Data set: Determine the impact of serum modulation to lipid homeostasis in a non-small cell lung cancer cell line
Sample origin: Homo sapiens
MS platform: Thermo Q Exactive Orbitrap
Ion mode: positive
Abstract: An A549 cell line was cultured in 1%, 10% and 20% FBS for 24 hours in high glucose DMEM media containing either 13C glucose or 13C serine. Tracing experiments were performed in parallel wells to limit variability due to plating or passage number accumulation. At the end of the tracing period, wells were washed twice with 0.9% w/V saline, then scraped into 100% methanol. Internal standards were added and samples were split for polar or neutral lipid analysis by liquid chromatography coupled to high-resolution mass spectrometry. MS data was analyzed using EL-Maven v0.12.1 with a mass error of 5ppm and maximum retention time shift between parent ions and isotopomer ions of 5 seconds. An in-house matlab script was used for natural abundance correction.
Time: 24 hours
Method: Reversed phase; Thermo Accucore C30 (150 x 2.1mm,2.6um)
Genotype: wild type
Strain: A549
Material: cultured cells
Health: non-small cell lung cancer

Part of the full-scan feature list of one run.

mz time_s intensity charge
836.605 1078 1.3e6 -
742.538 1079 3.0e6 1
730.587 1079 1.5e6 -
745.548 1079 1.2e6 -
682.289 1080 1.0e6 1
660.307 1081 1.0e7 1
677.334 1081 7.3e6 1
1336.634 1081 3.8e6 1
690.542 1082 6.1e6 1
1319.607 1082 1.5e6 1
749.579 1082 2.4e7 1
799.634 1082 5.6e6 1
755.599 1082 3.6e6 -
837.609 1082 3.5e6 1
798.630 1082 3.1e6 -
803.647 1082 2.8e6 -
754.595 1082 2.4e6 -
753.592 1082 1.8e6 -
860.615 1082 1.8e6 1
863.625 1082 1.8e6 1
700.576 1082 1.7e6 1
794.617 1082 1.6e6 -
698.569 1082 1.4e6 1
746.570 1083 3.9e7 1
748.528 1083 2.2e7 1
751.538 1083 9.4e6 1
759.612 1083 8.6e6 1
763.625 1083 6.7e6 1
758.608 1083 5.6e6 -
796.624 1083 2.6e6 -
770.508 1083 2.3e6 1
757.559 1083 1.3e6 -
773.519 1083 1.0e6 1
757.606 1083 6.5e6 -
756.602 1083 4.3e6 -
369.351 1083 1.5e6 1
748.575 1084 6.2e6 -
765.632 1084 2.7e6 1
807.639 1084 1.5e6 -
809.646 1084 1.4e6 1
751.600 1085 2.5e7 1
818.604 1085 2.3e6 1
718.564 1085 1.3e6 -
719.567 1085 1.3e6 -
805.632 1085 1.3e6 1
821.613 1085 1.1e6 1
1146.325 1086 1.8e6 1
728.598 1086 1.1e6 1
775.594 1087 2.2e7 1
772.584 1087 1.8e7 1
774.542 1087 5.5e6 1
777.552 1087 2.6e6 1
788.636 1087 1.2e6 -
726.592 1087 1.1e6 -
716.559 1087 1.3e7 1
785.626 1087 1.5e6 1
791.647 1087 1.0e6 1
663.453 1088 1.2e8 1
680.480 1088 1.0e8 1
766.573 1088 1.6e7 1
1342.926 1088 1.2e7 1
708.511 1088 7.7e6 1
789.640 1088 1.8e6 -
787.633 1088 1.8e6 -
835.621 1088 1.4e6 -
327.077 1088 1.3e6 1
607.390 1089 5.4e6 1
723.510 1089 3.3e6 1
701.409 1089 1.0e6 1
792.589 1090 1.1e7 1
551.328 1090 1.2e6 1
685.434 1090 6.2e6 1
704.522 1090 1.1e6 1
766.538 1091 1.4e7 1
769.548 1091 2.5e6 1
703.595 1091 1.5e6 -
707.609 1091 1.5e6 1
695.568 1091 1.4e6 -
702.593 1091 1.2e6 -
709.553 1092 4.8e6 1
692.558 1092 6.5e6 1
730.537 1092 1.5e6 1
705.602 1092 1.4e6 1
704.598 1094 1.2e6 -
674.511 1095 3.1e6 1
494.565 1095 1.6e6 1
754.537 1096 1.7e6 1
738.573 1096 4.1e6 -
731.551 1096 1.9e6 -
749.518 1096 1.4e6 -
724.527 1097 7.3e7 1
727.537 1097 2.7e7 1
739.577 1097 9.8e6 -
741.584 1097 7.6e6 -
733.557 1097 4.5e6 -
823.643 1097 1.4e6 -
728.605 1097 1.1e6 -
746.509 1098 4.0e6 1
583.508 1098 1.6e6 1
750.542 1099 2.0e7 1
753.552 1099 8.2e6 1
744.589 1099 8.1e6 1
742.574 1099 8.1e6 1
810.599 1099 6.7e6 -
772.524 1099 1.3e6 1
798.599 1099 1.2e6 -
829.663 1099 1.1e6 1
771.599 1099 8.5e6 1
813.609 1099 6.7e6 1
785.605 1099 2.1e6 1
825.650 1099 1.9e6 1
596.565 1099 1.0e6 1
768.589 1100 1.9e7 1
794.604 1101 1.4e7 1
781.632 1101 3.7e6 1
731.618 1101 3.2e6 1
839.625 1101 2.8e6 1
801.609 1101 1.8e6 1
787.653 1101 1.1e6 1
718.574 1101 2.6e7 1
721.584 1101 8.3e6 1
797.613 1101 6.1e6 -
783.639 1101 4.1e6 1
836.614 1101 3.1e6 1
779.626 1101 2.0e6 1
727.603 1101 1.8e6 -
737.637 1101 1.6e6 -
739.644 1101 1.1e6 1
834.599 1102 6.1e6 1
733.624 1102 3.7e6 1
729.611 1102 2.8e6 -
743.658 1102 1.3e6 1
849.649 1102 1.1e6 1
684.202 1103 5.1e7 1
763.664 1103 2.4e7 1
730.614 1103 2.4e6 -
798.617 1103 2.1e6 -
728.608 1103 1.7e6 -
725.597 1103 1.3e6 -
734.569 1103 5.1e7 1
749.619 1103 3.6e7 1
759.653 1103 3.2e7 1
747.613 1103 3.1e7 1
757.646 1103 2.7e7 1
737.578 1103 2.6e7 1
753.633 1103 2.2e7 1
745.606 1103 2.2e7 -
746.609 1103 2.2e7 -
743.599 1103 1.3e7 -
744.602 1103 1.3e7 -
742.595 1103 1.0e7 -
740.589 1103 6.0e6 -
767.678 1103 5.8e6 1
550.627 1103 5.0e6 1
688.197 1103 2.4e6 1
736.634 1103 1.1e6 -
726.601 1103 1.1e6 -
731.604 1104 7.8e6 1
538.518 1104 1.3e6 1
799.621 1104 2.1e6 1
794.695 1105 3.9e6 -
700.526 1105 3.1e6 1
795.699 1106 5.6e6 -
729.552 1106 1.2e6 1
773.627 1107 1.7e8 1
777.640 1107 1.5e8 1
769.614 1107 6.8e7 -
785.666 1107 3.7e7 1
789.678 1107 3.6e7 1
781.653 1107 3.0e7 1
782.564 1107 4.9e6 -
760.585 1107 4.2e8 1
763.594 1107 2.5e8 1
771.620 1107 1.2e8 -
772.624 1107 1.1e8 -
770.617 1107 8.0e7 -
768.610 1107 5.0e7 -
767.607 1107 3.8e7 -
793.692 1107 1.5e7 -
803.630 1107 1.3e7 1
797.705 1107 1.2e6 -
704.557 1108 1.3e6 -
796.701 1108 1.1e6 -
553.567 1108 2.5e6 1
571.577 1110 4.0e6 1
789.609 1111 1.8e8 1
786.599 1111 1.7e8 1
801.648 1111 3.3e7 1
805.661 1111 2.4e7 1
798.638 1111 1.5e7 -
795.628 1111 8.2e6 -
783.568 1111 2.2e6 1
1220.341 1111 1.2e6 1
799.641 1111 2.6e7 1
797.634 1111 1.6e7 -
796.631 1111 8.7e6 -
813.688 1111 5.0e6 1
817.702 1111 4.5e6 1
809.675 1111 3.9e6 1
811.589 1111 3.2e6 1
